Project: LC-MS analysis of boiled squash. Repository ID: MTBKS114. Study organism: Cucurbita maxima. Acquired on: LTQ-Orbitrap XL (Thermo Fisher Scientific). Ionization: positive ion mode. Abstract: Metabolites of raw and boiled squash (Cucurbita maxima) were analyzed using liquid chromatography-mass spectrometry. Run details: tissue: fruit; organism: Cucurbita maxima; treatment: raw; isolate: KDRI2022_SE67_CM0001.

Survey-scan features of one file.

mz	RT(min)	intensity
615.404	53.63	2.6e5
1225.694	53.63	1.7e5
376.030	53.63	9.2e4
1247.676	53.63	9.1e4
656.379	53.63	7.3e4
399.211	53.65	1.8e5
655.397	53.65	1.5e5
358.980	53.65	7.4e4
496.421	53.75	1.6e5
282.221	53.75	9.1e4
501.376	53.77	2.8e5
457.350	53.85	3.9e5
378.048	53.85	9.6e4
601.426	53.87	1.4e5
452.394	53.87	1.1e5
235.168	53.87	1.0e5
565.404	53.90	1.7e5
181.122	53.90	1.1e5
583.415	53.95	4.5e5
1110.625	53.95	1.1e5
235.170	53.95	9.1e4
431.183	53.95	8.1e4
413.324	53.97	4.3e5
408.368	53.97	9.3e4
436.399	53.97	7.0e4
376.025	54.15	7.6e4
235.176	54.17	3.7e5
369.297	54.17	3.7e5
376.029	54.17	1.2e5
1124.645	54.17	9.6e4
376.047	54.17	8.6e4
601.426	54.22	1.5e5
831.523	54.22	7.9e4
235.175	54.28	2.7e5
235.169	54.28	1.1e5
545.402	54.33	1.5e5
631.253	54.48	7.7e4
603.329	54.56	8.1e4
235.171	54.56	7.8e4
235.176	54.66	3.0e5
